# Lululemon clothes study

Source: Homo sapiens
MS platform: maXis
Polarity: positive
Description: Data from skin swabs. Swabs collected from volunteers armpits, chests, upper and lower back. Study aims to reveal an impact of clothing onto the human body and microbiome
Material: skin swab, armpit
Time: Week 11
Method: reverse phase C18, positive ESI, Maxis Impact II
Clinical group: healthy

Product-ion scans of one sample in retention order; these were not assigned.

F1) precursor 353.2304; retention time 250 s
353.2299 | 100
351.2877 | 9
351.2130 | 28
344.7788 | 7
335.2320 | 8
333.1819 | 8
319.1382 | 7
318.2068 | 9
317.1987 | 12
309.1075 | 10
308.1314 | 7
307.2093 | 7
307.0697 | 8
300.2093 | 8
297.1521 | 9
277.1844 | 9
274.2250 | 7
269.0980 | 8
251.1621 | 9
250.1846 | 8
243.2407 | 10
238.1471 | 15
235.0980 | 7
235.0766 | 8
229.0638 | 11
211.1455 | 12
210.1253 | 7
209.1176 | 7
198.1226 | 7
195.1402 | 8
183.0971 | 11
174.1102 | 8
157.0991 | 17
155.0565 | 9
153.1185 | 10
83.0849 | 12

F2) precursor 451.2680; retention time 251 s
451.2667 | 100
449.7667 | 32
449.2550 | 83
449.2193 | 34
435.2807 | 32
434.3090 | 29
433.2579 | 31
416.2495 | 21
397.1885 | 25
387.2459 | 32
349.1713 | 27
345.1676 | 21
335.1882 | 33
329.1668 | 28
309.1699 | 40
280.1501 | 29
274.1198 | 25
269.2257 | 26
256.1929 | 23
255.1707 | 29
251.1182 | 22
249.2000 | 26
233.1207 | 29
232.2003 | 23
225.1088 | 27
217.1637 | 21
208.1987 | 22
208.1700 | 23
201.0826 | 24
193.1066 | 24
187.0936 | 26
167.0749 | 21
139.0515 | 54
123.0792 | 23
122.0276 | 30
95.0853 | 24

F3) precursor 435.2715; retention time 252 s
435.2722 | 100
433.2543 | 30
433.2209 | 21
417.1676 | 10
416.2610 | 23
402.2577 | 10
385.1255 | 11
379.1925 | 10
373.2286 | 14
371.2767 | 11
347.2177 | 13
337.2081 | 12
319.1356 | 11
309.1049 | 13
295.2278 | 11
293.1738 | 14
284.0976 | 10
280.1506 | 10
268.1262 | 10
268.0968 | 12
257.1185 | 11
232.0976 | 10
231.1277 | 12
217.1200 | 10
209.1484 | 10
201.1225 | 11
171.1071 | 15
167.0692 | 16
151.1000 | 10
150.1053 | 10
141.0928 | 10
125.0647 | 12
123.1037 | 15
121.0639 | 11
101.0444 | 10
99.0426 | 10

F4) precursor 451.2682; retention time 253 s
451.2655 | 100
449.3621 | 17
449.2487 | 46
434.2299 | 20
433.2566 | 23
431.1613 | 17
417.2449 | 20
377.2018 | 19
351.2178 | 38
340.1436 | 17
336.2309 | 26
310.2193 | 17
309.1680 | 21
297.2226 | 16
294.2158 | 18
254.1129 | 16
246.1260 | 22
245.1397 | 16
243.1637 | 17
237.0968 | 18
234.0891 | 16
226.0724 | 17
223.0969 | 18
207.1516 | 21
203.0986 | 17
202.1037 | 16
192.1185 | 24
188.1550 | 19
181.1170 | 16
177.1510 | 24
164.1000 | 21
155.1041 | 19
147.1241 | 16
107.0897 | 16
101.1005 | 17
99.0446 | 17

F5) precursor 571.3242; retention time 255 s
571.3210 | 100
552.3384 | 20
551.2986 | 19
539.1945 | 20
452.2486 | 19
419.2192 | 20
408.2018 | 20
393.1992 | 19
385.2223 | 20
371.2183 | 79
371.1313 | 19
337.0967 | 37
331.1896 | 22
324.2130 | 27
284.1977 | 21
265.1382 | 30
259.0990 | 22
239.2538 | 24
231.1113 | 18
226.9680 | 19
223.0934 | 19
220.1377 | 19
209.1508 | 18
209.0788 | 19
202.1051 | 27
201.0740 | 22
186.0326 | 22
177.1184 | 27
173.0948 | 36
171.1041 | 20
167.1082 | 20
161.1335 | 19
157.1092 | 18
155.1087 | 19
143.1056 | 21
109.0657 | 27

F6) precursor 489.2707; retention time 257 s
473.3004 | 27
472.2649 | 62
471.2579 | 100
469.3176 | 27
469.2742 | 28
454.2541 | 28
453.2494 | 52
377.1620 | 33
376.2151 | 27
347.1902 | 27
345.2448 | 31
329.1050 | 29
313.2103 | 31
301.1634 | 76
283.1610 | 35
271.0649 | 31
268.1547 | 29
267.1512 | 27
265.1407 | 89
261.0402 | 32
245.1417 | 57
236.0944 | 29
229.1205 | 29
228.1257 | 29
227.1277 | 89
201.8569 | 28
199.0571 | 33
189.0980 | 31
185.1128 | 30
171.1040 | 37
159.0772 | 40
155.0491 | 32
137.0978 | 27
121.0995 | 26
107.0864 | 32
107.0687 | 40

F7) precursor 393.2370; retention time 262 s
393.2325 | 100
391.2656 | 17
386.1883 | 14
377.2397 | 19
376.2115 | 15
373.2261 | 14
359.2794 | 14
350.1989 | 14
333.1894 | 23
312.1578 | 15
308.1631 | 21
295.2134 | 18
270.2133 | 14
267.1547 | 16
260.1990 | 17
260.1380 | 14
255.1355 | 16
253.1545 | 16
245.1017 | 15
237.1101 | 14
229.1604 | 15
224.1268 | 16
221.1079 | 14
213.1994 | 20
209.1566 | 15
194.1345 | 16
183.1188 | 18
182.1929 | 14
181.0523 | 23
180.0862 | 15
165.0883 | 17
139.0490 | 39
135.0799 | 24
124.0465 | 14
119.0875 | 15
94.0685 | 18

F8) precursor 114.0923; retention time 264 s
114.0914 | 100
97.0686 | 8

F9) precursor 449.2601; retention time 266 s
449.2583 | 100
447.2684 | 22
447.2336 | 32
434.2226 | 15
432.2786 | 33
429.3933 | 20
403.2841 | 24
398.2258 | 14
365.6955 | 15
355.1963 | 14
355.1550 | 14
335.2617 | 18
322.2132 | 15
311.2163 | 15
308.1918 | 21
299.1208 | 15
289.1820 | 14
276.1650 | 16
257.1122 | 17
251.1250 | 15
249.1478 | 18
227.1233 | 19
223.1386 | 14
213.1011 | 16
209.0534 | 14
192.0816 | 14
176.0739 | 17
175.1449 | 14
165.0862 | 14
165.0504 | 15
139.0485 | 20
137.1375 | 14
137.0582 | 22
135.0419 | 18
129.0535 | 15
127.1130 | 17

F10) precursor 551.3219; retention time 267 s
551.3174 | 100
549.3688 | 28
549.2935 | 78
549.2350 | 19
533.3056 | 33
532.3264 | 37
513.3309 | 22
474.2456 | 19
470.2209 | 20
468.1417 | 22
447.3676 | 19
417.1310 | 19
407.1252 | 20
395.2058 | 24
365.1625 | 22
352.2188 | 23
342.1557 | 26
339.2261 | 20
338.1120 | 23
337.1240 | 24
333.1684 | 19
323.1970 | 19
321.1060 | 20
301.1460 | 27
290.2133 | 21
290.0768 | 23
288.2244 | 20
280.1506 | 26
261.1103 | 20
222.1045 | 31
219.1642 | 19
213.0865 | 24
191.1103 | 24
185.1324 | 24
165.0657 | 20
125.1003 | 22

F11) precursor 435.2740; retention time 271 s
435.2728 | 100
433.2596 | 17
433.2232 | 8
432.3695 | 6
419.2347 | 13
415.2174 | 7
386.6746 | 8
385.2739 | 8
378.2003 | 8
377.1940 | 7
353.2472 | 8
341.2353 | 6
335.1824 | 9
333.2191 | 8
319.2778 | 6
282.1775 | 5
281.1380 | 7
276.1914 | 5
264.1949 | 5
263.1310 | 5
261.1127 | 6
254.1096 | 8
251.1249 | 8
245.1365 | 6
182.1341 | 6
174.0870 | 7
156.0504 | 6
155.1462 | 10
155.1065 | 6
145.1020 | 6
139.0564 | 13
136.1178 | 6
133.0935 | 9
126.0554 | 8
125.0981 | 5
117.1066 | 6

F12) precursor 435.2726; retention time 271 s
435.2739 | 100
433.2580 | 23
433.2283 | 8
428.7744 | 3
418.2597 | 3
399.2252 | 6
388.2033 | 3
376.2238 | 3
360.1072 | 3
357.2183 | 3
347.1540 | 3
333.2046 | 3
323.6840 | 4
316.2370 | 3
311.2267 | 3
299.1448 | 3
295.0566 | 3
292.1935 | 3
275.1267 | 3
269.1739 | 4
253.1406 | 3
245.1334 | 3
233.1108 | 5
231.1640 | 3
227.1595 | 3
227.1315 | 3
225.1053 | 3
208.1415 | 3
208.0783 | 3
195.0600 | 4
181.0848 | 3
179.1444 | 3
170.1549 | 4
123.1169 | 3
123.0771 | 3
97.0647 | 4

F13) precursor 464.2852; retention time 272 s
462.3139 | 54
462.2598 | 53
445.3269 | 81
431.2811 | 49
429.1846 | 53
428.2591 | 49
403.2527 | 51
362.1622 | 53
349.2127 | 59
344.1550 | 64
340.2611 | 58
337.2043 | 54
331.1840 | 49
322.2131 | 49
273.1352 | 54
263.1827 | 47
256.1327 | 47
253.1487 | 56
249.1563 | 49
249.1109 | 46
245.1460 | 97
220.1618 | 63
207.1057 | 47
203.1298 | 53
201.1281 | 46
185.1133 | 51
183.0895 | 47
161.0605 | 53
151.0779 | 47
139.0493 | 47
133.0652 | 46
129.0625 | 54
125.0847 | 54
125.0580 | 46
107.0876 | 54
101.0544 | 100

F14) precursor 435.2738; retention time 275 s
435.2727 | 100
433.2615 | 29
433.2210 | 12
420.2720 | 9
418.2169 | 10
414.2515 | 11
399.2375 | 13
381.2537 | 9
377.2442 | 12
375.1849 | 9
363.2084 | 9
317.1316 | 9
308.2366 | 9
304.6737 | 9
300.0681 | 12
297.2117 | 9
282.1971 | 10
277.1217 | 9
263.1732 | 9
245.1368 | 26
245.0769 | 10
242.1644 | 9
241.1428 | 9
235.0646 | 10
232.1335 | 11
230.1370 | 10
227.1277 | 30
179.1202 | 11
179.0322 | 12
175.1340 | 12
171.0781 | 10
168.0596 | 12
141.0665 | 10
139.0421 | 11
137.1010 | 9
83.0505 | 12

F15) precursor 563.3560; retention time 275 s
563.3512 | 100
561.3417 | 45
548.8093 | 18
526.3233 | 17
512.2430 | 19
508.3902 | 19
487.2828 | 18
449.2853 | 20
449.2346 | 18
432.7084 | 25
425.1484 | 17
385.1912 | 17
377.2011 | 19
373.0317 | 17
350.2102 | 17
349.2333 | 20
343.1894 | 28
310.2328 | 25
285.2025 | 19
272.1680 | 22
256.1354 | 19
215.1901 | 19
191.1880 | 24
167.1083 | 33
166.0724 | 25
153.1161 | 17
151.1070 | 23
145.1042 | 27
129.0895 | 22
127.0769 | 23
125.0956 | 21
125.0578 | 21
123.0791 | 17
102.0557 | 20
99.8726 | 20
95.0853 | 18

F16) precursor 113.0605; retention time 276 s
113.0604 | 100
86.0553 | 7

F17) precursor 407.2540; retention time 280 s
407.2550 | 100
405.2562 | 4
405.2216 | 5
388.0420 | 3
371.2493 | 3
361.1923 | 4
326.2037 | 3
289.2155 | 3
288.1742 | 4
287.1296 | 3
281.1344 | 3
273.1942 | 3
263.1534 | 4
253.1896 | 3
252.1956 | 3
250.1661 | 3
249.1893 | 4
238.1648 | 4
221.1525 | 4
219.1669 | 4
197.1094 | 3
190.1294 | 3
189.1285 | 3
171.1016 | 3
163.1445 | 3
163.0860 | 3
159.0749 | 3
157.0644 | 3
155.1460 | 3
155.1188 | 3
139.0962 | 3
139.0514 | 15
133.0658 | 3
127.0769 | 3
121.0419 | 3
97.0666 | 3

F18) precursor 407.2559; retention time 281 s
407.2548 | 100
405.3179 | 5
405.2567 | 9
405.2216 | 6
405.1856 | 4
389.2411 | 4
378.1839 | 5
373.2083 | 4
370.2442 | 5
325.1969 | 4
314.1347 | 5
304.2392 | 5
298.1736 | 5
287.1056 | 5
267.1415 | 6
259.0896 | 7
251.1996 | 7
234.0945 | 5
233.1235 | 5
229.0609 | 5
227.1330 | 6
227.0669 | 7
211.1253 | 4
209.1882 | 6
195.0977 | 5
193.0843 | 7
177.1214 | 4
155.1457 | 4
139.1124 | 5
139.0511 | 18
139.0220 | 5
135.1133 | 4
121.0439 | 5
121.0264 | 5
98.0578 | 5
97.0546 | 5

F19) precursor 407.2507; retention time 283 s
407.2528 | 100
404.7531 | 16
391.3047 | 14
388.6894 | 15
388.2341 | 15
360.2503 | 18
357.2177 | 16
351.1910 | 19
319.1919 | 18
315.1346 | 18
307.2271 | 20
307.1956 | 15
303.1254 | 16
301.0417 | 15
271.1570 | 15
249.1622 | 15
245.1517 | 17
245.0417 | 15
221.1021 | 16
221.0784 | 15
217.0873 | 14
211.1718 | 14
198.1031 | 19
189.1120 | 19
179.1069 | 17
169.0861 | 18
165.0731 | 17
153.0546 | 16
149.0942 | 16
145.1018 | 14
139.0507 | 33
131.0928 | 13
125.0555 | 19
123.0814 | 13
97.1038 | 17
84.0462 | 20

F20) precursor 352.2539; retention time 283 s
352.2530 | 100
350.1841 | 19
335.2137 | 22
335.1663 | 21
334.2336 | 38
333.2913 | 16
333.2063 | 20
332.2197 | 23
318.2213 | 22
317.1707 | 21
299.2442 | 26
285.0646 | 20
279.2043 | 27
278.2135 | 23
272.0826 | 20
257.1915 | 21
245.0644 | 20
243.2285 | 26
236.1620 | 17
233.0234 | 17
229.0822 | 29
197.1233 | 20
195.0986 | 17
191.1054 | 19
172.0824 | 22
166.0981 | 32
165.0654 | 26
161.0956 | 16
156.0875 | 30
152.1149 | 20
149.0942 | 21
135.0787 | 22
122.1068 | 25
121.1032 | 21
121.0681 | 21
95.0911 | 23

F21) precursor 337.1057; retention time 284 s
337.1049 | 100
335.2215 | 50
335.1855 | 39
326.1604 | 14
325.1074 | 18
319.2417 | 28
313.0594 | 13
310.1241 | 20
309.9102 | 19
308.1842 | 30
296.9337 | 17
276.2148 | 22
275.1792 | 25
273.1808 | 20
264.1297 | 20
263.0660 | 14
247.1263 | 26
245.1954 | 14
240.1357 | 18
233.0751 | 20
227.0611 | 13
224.1295 | 45
194.0791 | 13
192.1226 | 13
176.0676 | 20
168.0312 | 27
167.0903 | 18
161.0931 | 26
159.1125 | 15
149.0942 | 28
145.9570 | 13
140.1149 | 24
131.0837 | 18
121.0977 | 16
119.0845 | 28
79.0421 | 15

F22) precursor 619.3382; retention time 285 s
617.3643 | 100
617.2835 | 31
603.3904 | 35
601.3254 | 46
585.3494 | 39
564.3558 | 31
546.3352 | 42
530.8116 | 42
514.4136 | 31
501.7552 | 33
471.3048 | 39
440.3060 | 44
429.2082 | 44
420.2192 | 33
416.2390 | 52
415.2496 | 32
375.2314 | 34
359.2495 | 33
355.1921 | 34
335.2248 | 36
326.2181 | 31
317.1992 | 34
313.1300 | 37
293.1711 | 36
280.1436 | 31
251.1239 | 34
227.1873 | 31
227.1275 | 84
217.1491 | 32
207.0997 | 40
171.0990 | 31
157.0887 | 43
147.0804 | 36
143.1105 | 32
135.0872 | 42
117.0914 | 30

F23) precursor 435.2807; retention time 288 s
433.2523 | 85
433.2170 | 100
424.2481 | 26
420.2868 | 25
417.2657 | 27
403.1346 | 30
399.2574 | 39
397.2263 | 28
393.2596 | 25
383.2093 | 41
373.2034 | 32
363.7196 | 31
317.0808 | 25
295.1987 | 31
285.1476 | 38
258.1719 | 34
252.1660 | 33
229.1687 | 28
227.1263 | 26
219.0922 | 25
217.1570 | 32
215.1017 | 37
207.1332 | 29
206.1284 | 33
191.1102 | 25
187.1228 | 24
183.1020 | 32
171.0983 | 32
167.1051 | 26
165.1262 | 26
165.0929 | 30
156.0770 | 29
143.1051 | 24
139.1191 | 32
125.0974 | 33
109.0995 | 36

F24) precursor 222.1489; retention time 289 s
211.0898 | 38
205.0917 | 28
177.1393 | 62
176.1413 | 100
167.1050 | 31
149.0230 | 17
146.1104 | 31
122.0952 | 45
121.0873 | 38
98.9627 | 28

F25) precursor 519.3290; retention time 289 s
519.3250 | 100
517.3070 | 28
517.2730 | 13
485.3264 | 14
482.3039 | 13
476.7047 | 13
464.3058 | 14
445.2474 | 13
419.2419 | 13
403.2383 | 14
395.2285 | 13
385.2481 | 13
381.2341 | 14
371.8425 | 18
363.1764 | 15
357.2161 | 16
344.1271 | 18
337.2023 | 13
307.1539 | 13
303.2014 | 13
289.1700 | 13
289.1328 | 13
286.1875 | 13
280.2603 | 25
249.1422 | 20
247.1753 | 14
239.2066 | 17
237.1505 | 14
222.1921 | 16
203.1768 | 14
197.1364 | 14
193.1970 | 15
142.0943 | 14
118.0885 | 14
95.0402 | 14
93.0683 | 13

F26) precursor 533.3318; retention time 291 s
533.3262 | 100
530.3305 | 46
518.3240 | 31
517.3268 | 40
516.3191 | 45
515.4038 | 45
515.3235 | 78
497.3128 | 29
475.2999 | 28
387.2327 | 97
374.2208 | 38
373.2233 | 61
373.1747 | 30
371.2306 | 40
367.1707 | 28
359.2434 | 53
355.2125 | 40
349.9686 | 37
345.2270 | 30
344.1440 | 28
274.1894 | 28
263.0813 | 28
246.1353 | 27
239.1927 | 28
235.2452 | 27
231.1163 | 33
227.1245 | 40
217.1430 | 27
201.1676 | 29
189.1152 | 56
172.0801 | 34
167.0031 | 27
159.0751 | 28
158.0895 | 27
153.0918 | 28
93.0670 | 27

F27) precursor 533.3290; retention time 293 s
531.3329 | 69
529.2258 | 27
519.7078 | 28
517.3160 | 29
516.3174 | 36
516.2858 | 27
505.3621 | 26
497.3270 | 30
496.3488 | 30
488.3040 | 28
446.3402 | 31
387.2337 | 26
369.2571 | 51
365.1341 | 39
355.2094 | 43
353.1985 | 27
323.1897 | 25
321.1380 | 25
315.1528 | 33
273.1418 | 31
245.1490 | 36
233.1545 | 26
227.1292 | 26
222.1193 | 26
218.0864 | 27
216.1117 | 26
212.0760 | 28
207.1286 | 29
202.1036 | 26
184.0748 | 100
179.1444 | 26
165.0922 | 26
163.0838 | 27
111.0830 | 28
99.0465 | 30
97.1039 | 30

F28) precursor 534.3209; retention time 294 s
531.2875 | 53
517.3163 | 61
516.3001 | 52
498.3296 | 56
497.2789 | 52
487.7393 | 53
483.3293 | 50
478.3249 | 47
436.2236 | 56
435.2396 | 58
417.2414 | 76
379.2028 | 47
374.2366 | 47
367.7039 | 48
365.1765 | 52
350.2022 | 47
348.1889 | 47
347.2123 | 50
333.1653 | 67
332.2082 | 59
331.1782 | 59
315.1871 | 50
293.1704 | 50
267.1655 | 83
213.1119 | 59
211.1346 | 61
197.0783 | 48
195.0622 | 52
189.0898 | 48
185.0504 | 52
184.0705 | 100
167.1055 | 47
163.1136 | 52
149.1012 | 53
111.0302 | 62
99.0482 | 48

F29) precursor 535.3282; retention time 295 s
535.3202 | 91
533.8019 | 30
533.3117 | 100
533.1647 | 27
517.3138 | 31
499.3174 | 28
478.3122 | 26
475.2489 | 26
467.7527 | 26
463.1426 | 33
459.2380 | 34
417.2193 | 31
410.6879 | 27
393.2347 | 30
374.7334 | 34
373.2301 | 42
368.1839 | 28
335.1441 | 34
333.2001 | 26
329.2098 | 29
325.1660 | 31
316.1533 | 34
304.1801 | 28
295.1517 | 26
279.1774 | 30
277.2243 | 27
277.1395 | 34
251.1874 | 27
235.1285 | 46
227.1119 | 28
217.1303 | 35
203.1265 | 28
191.1080 | 36
125.0963 | 36
123.0442 | 27
111.0785 | 32

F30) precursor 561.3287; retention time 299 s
559.3156 | 50
557.9919 | 46
543.3151 | 64
525.3076 | 60
420.2029 | 40
401.2149 | 44
387.2406 | 44
385.2271 | 56
373.2265 | 100
355.2071 | 48
340.1469 | 40
333.2116 | 63
330.1939 | 46
323.2288 | 41
307.1448 | 44
303.1985 | 41
299.1859 | 63
245.1414 | 74
241.1460 | 51
230.2442 | 64
228.1259 | 39
227.1252 | 83
217.1423 | 40
215.1143 | 39
213.1149 | 49
203.1552 | 44
193.1233 | 41
191.1441 | 46
189.1120 | 71
188.0155 | 46
178.1010 | 46
172.1087 | 43
157.1243 | 44
155.1064 | 45
143.1129 | 41
81.0734 | 39

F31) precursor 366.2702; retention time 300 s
366.2672 | 53
356.1687 | 17
351.2511 | 19
349.2547 | 28
348.2500 | 100
347.2911 | 16
345.1530 | 17
333.2407 | 20
332.2272 | 17
330.2012 | 16
322.2343 | 17
322.1843 | 15
320.2177 | 15
309.2447 | 19
272.1453 | 26
266.1729 | 20
263.0824 | 20
246.1039 | 20
226.0302 | 15
222.1518 | 15
220.0818 | 16
218.1392 | 19
191.1111 | 17
187.1509 | 17
176.1080 | 17
173.1265 | 15
163.1115 | 20
156.0765 | 69
151.1096 | 16
125.1358 | 20
124.0866 | 17
110.0756 | 43
108.0521 | 20
107.0751 | 20
99.0465 | 20
97.0646 | 20

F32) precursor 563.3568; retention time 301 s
563.3505 | 100
561.3393 | 51
560.8322 | 22
548.3714 | 18
547.3418 | 32
544.3496 | 18
543.3358 | 25
530.3493 | 30
529.3412 | 53
525.3239 | 18
505.2722 | 18
469.2493 | 26
465.2373 | 18
421.2632 | 19
415.2334 | 29
404.1888 | 17
388.2372 | 29
387.2379 | 67
360.1675 | 18
341.2166 | 17
341.1641 | 19
333.1826 | 18
280.1637 | 21
263.1567 | 17
261.1736 | 18
259.1340 | 19
251.1216 | 18
243.1387 | 20
227.1227 | 25
215.1144 | 17
189.1084 | 30
171.1060 | 22
169.0681 | 21
165.1116 | 19
151.0754 | 18
107.0545 | 19

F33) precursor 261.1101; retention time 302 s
261.1104 | 100
247.0796 | 20
244.2049 | 12
230.1325 | 14
226.1560 | 17
221.0786 | 15
215.0589 | 21
202.0979 | 30
173.0977 | 13
149.0943 | 20
144.1033 | 18
111.0850 | 20

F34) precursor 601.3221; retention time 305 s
601.3248 | 15
586.3646 | 15
584.3112 | 48
583.3105 | 100
565.3095 | 15
495.7816 | 19
453.2574 | 18
443.2649 | 16
443.2230 | 16
436.3488 | 16
414.2253 | 23
413.2127 | 69
398.2266 | 17
397.2214 | 27
391.2480 | 16
370.2328 | 16
334.1497 | 17
329.1594 | 15
323.1425 | 15
294.1912 | 16
293.2170 | 16
285.1519 | 15
271.1110 | 16
268.1614 | 15
237.1484 | 19
228.1259 | 29
227.1301 | 85
209.1497 | 15
187.0958 | 21
171.1018 | 60
157.0842 | 17
125.0942 | 15
123.0804 | 29
120.0818 | 14
95.0833 | 18
91.0566 | 19

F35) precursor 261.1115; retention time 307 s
261.1113 | 100
245.1615 | 9
243.1296 | 16
227.1696 | 10
225.0694 | 13
207.1372 | 11
203.0759 | 16
199.0352 | 7
127.1085 | 13
110.0987 | 13

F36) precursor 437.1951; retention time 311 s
437.1967 | 100
435.2761 | 16
420.2776 | 5
417.2701 | 6
417.1683 | 5
400.2438 | 6
362.2084 | 6
329.2258 | 5
325.0727 | 5
321.2065 | 8
319.2429 | 6
303.1265 | 5
302.1426 | 6
299.1282 | 6
295.1599 | 5
269.1254 | 7
263.0831 | 5
257.1860 | 8
247.1710 | 7
241.1777 | 5
217.0822 | 7
208.1420 | 6
194.1159 | 5
189.1126 | 6
183.1411 | 5
178.9796 | 6
171.0996 | 6
159.9331 | 7
131.0021 | 5
123.1171 | 5
119.0853 | 7
101.0606 | 5
99.0844 | 6
99.0447 | 9
95.0895 | 7
92.0593 | 7

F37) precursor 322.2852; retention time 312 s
322.2852 | 100
306.2078 | 9
305.2552 | 10
301.0824 | 8
287.2333 | 16
278.1828 | 12
277.1400 | 11
264.1290 | 11
263.1622 | 14
263.0836 | 23
252.0524 | 11
249.0987 | 12
247.0849 | 15
246.0811 | 16
245.0728 | 11
229.0725 | 14
227.0582 | 27
226.7815 | 8
214.1275 | 13
209.0553 | 9
207.0876 | 13
195.1064 | 10
195.0786 | 13
189.1114 | 10
189.0539 | 14
173.0420 | 12
163.1033 | 10
162.9736 | 9
155.0349 | 14
137.0995 | 10
124.1194 | 12
113.0854 | 11
112.0871 | 67
109.0580 | 17
95.0614 | 58
85.0604 | 10

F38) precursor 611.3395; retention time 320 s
611.3440 | 100
609.3270 | 33
609.2681 | 14
573.3556 | 14
559.3585 | 15
509.7980 | 15
480.7717 | 22
458.1717 | 13
451.2308 | 23
437.2211 | 14
423.2367 | 18
420.2144 | 13
417.2396 | 16
403.1637 | 16
393.2189 | 17
389.1917 | 13
388.2455 | 14
374.6986 | 14
350.1689 | 16
341.1866 | 14
341.1350 | 14
337.1852 | 13
337.1151 | 14
310.1833 | 17
294.2149 | 13
294.1740 | 13
283.1461 | 14
265.2213 | 14
249.1683 | 14
227.1312 | 15
211.1021 | 14
189.1099 | 14
169.0704 | 14
167.1081 | 15
133.1062 | 13
113.0983 | 13

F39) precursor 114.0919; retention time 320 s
114.1151 | 37
114.0913 | 100
114.0619 | 27

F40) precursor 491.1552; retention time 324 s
477.1255 | 3
476.1102 | 4
475.1050 | 18
390.0947 | 2
389.0926 | 6
372.0857 | 3
371.0802 | 7
345.0672 | 5
336.0932 | 3
335.0978 | 11
334.0972 | 100
285.0617 | 3
273.0785 | 3
267.0536 | 6
265.0719 | 2
249.0450 | 2
215.0187 | 4
197.0129 | 4
160.9906 | 4
150.0652 | 3
149.0600 | 14
106.0317 | 2
105.0336 | 14
